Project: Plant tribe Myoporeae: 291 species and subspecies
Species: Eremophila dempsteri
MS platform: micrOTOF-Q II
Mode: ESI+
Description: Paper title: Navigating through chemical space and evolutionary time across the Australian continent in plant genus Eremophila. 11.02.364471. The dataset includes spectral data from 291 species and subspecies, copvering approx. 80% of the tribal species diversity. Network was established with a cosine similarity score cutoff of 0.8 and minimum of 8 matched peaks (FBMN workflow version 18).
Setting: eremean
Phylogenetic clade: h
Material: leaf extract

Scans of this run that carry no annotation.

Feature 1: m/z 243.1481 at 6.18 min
81.0706,9%
93.0733,9%
99.0441,68%
105.0714,28%
107.0861,27%
109.0990,13%
119.0859,32%
147.0804,10%
147.1171,53%
148.1166,9%
149.0975,9%
151.1119,23%
161.1259,8%
165.1256,11%
179.1435,100%
180.1474,15%
189.1332,13%
207.1372,21%

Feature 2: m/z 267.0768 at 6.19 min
69.0344,11%
77.0387,13%
79.0534,4%
85.0279,4%
93.0662,3%
99.0518,4%
105.0341,100%
106.0375,10%
107.0446,3%
123.0465,6%
127.0420,8%
139.0886,4%
146.0618,5%
149.0611,3%
149.1359,4%
151.1212,4%
173.0601,3%

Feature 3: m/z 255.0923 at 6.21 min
77.0380,3%
79.0530,14%
93.0728,2%
103.0566,5%
105.0354,3%
105.0699,57%
106.0739,4%
107.0848,2%
109.0615,2%
119.0887,2%
131.0490,2%
131.0837,3%
133.0657,100%
134.0681,12%
135.1157,3%
155.0785,2%
177.1261,6%
178.1314,2%

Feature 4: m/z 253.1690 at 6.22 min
79.0543,14%
81.0696,4%
105.0703,61%
107.0858,8%
109.1031,4%
119.0857,5%
123.1180,6%
131.0479,4%
133.0650,100%
135.0785,5%
135.1158,4%
139.0750,10%
147.1166,6%
149.1313,5%
161.0959,7%
175.1463,5%
177.1281,8%
217.1600,8%

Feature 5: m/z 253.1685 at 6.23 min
77.0392,7%
79.0535,12%
81.0709,5%
93.0682,7%
105.0705,50%
107.0850,8%
109.0657,7%
109.0995,6%
123.1170,7%
125.0963,5%
133.0649,100%
135.1179,6%
139.0762,19%
157.0996,5%
161.0957,11%
177.1250,8%
189.1664,7%
217.1579,9%

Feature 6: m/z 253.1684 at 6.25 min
79.0540,9%
81.0687,10%
93.0699,11%
95.0864,7%
103.0544,9%
105.0703,63%
107.0863,13%
109.0654,8%
119.0856,9%
121.0985,7%
123.1163,10%
133.0654,100%
135.1150,11%
139.0745,29%
161.0966,15%
177.1289,8%
189.1626,12%
217.1606,11%

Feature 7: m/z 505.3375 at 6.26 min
97.1040,3%
105.0754,3%
149.0956,4%
151.0730,5%
177.0574,5%
177.1298,5%
178.1346,3%
189.1638,6%
207.1705,4%
217.1591,27%
218.1649,5%
235.1720,57%
236.1735,13%
253.1806,100%
254.1841,17%
254.2825,3%
345.1072,4%

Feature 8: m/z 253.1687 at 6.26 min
79.0544,10%
85.0276,11%
93.0713,8%
95.0877,10%
97.1019,9%
105.0703,69%
107.0859,12%
109.0654,13%
119.0857,7%
123.1189,9%
125.0971,7%
133.0656,100%
135.1171,14%
139.0752,31%
161.0969,22%
177.1290,8%
189.1640,11%
217.1591,11%

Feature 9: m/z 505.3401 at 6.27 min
97.0599,2%
97.0993,3%
121.1058,2%
136.1137,2%
139.0764,6%
149.0940,2%
177.0505,2%
177.1245,10%
178.1360,2%
189.1623,11%
217.1598,16%
218.1544,2%
235.1711,42%
236.1736,9%
253.1790,100%
254.1814,16%
255.1853,2%
345.1034,3%

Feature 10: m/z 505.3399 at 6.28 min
123.1155,3%
133.1031,2%
134.1043,2%
139.0758,5%
161.0972,3%
177.0569,5%
177.1280,5%
189.1643,6%
207.1768,3%
217.1595,28%
218.1604,5%
235.1701,55%
236.1750,10%
253.1812,100%
254.1860,19%
255.1907,2%
345.0900,3%
372.1130,2%

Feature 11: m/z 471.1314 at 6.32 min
81.0356,4%
85.0277,8%
97.0233,5%
105.0725,8%
127.0395,6%
129.0531,7%
133.0663,41%
134.0647,6%
135.0428,4%
142.0874,11%
145.0329,5%
163.0390,100%
164.0411,10%
235.1705,4%
255.0991,7%
267.1037,4%
273.1035,5%

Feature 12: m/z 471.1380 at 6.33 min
71.0484,10%
85.0291,10%
99.0433,4%
117.0367,3%
133.0661,20%
134.0675,4%
135.0460,4%
142.0854,7%
163.0391,100%
164.0423,8%
206.0472,3%
255.1047,9%
256.1113,6%
291.0913,3%
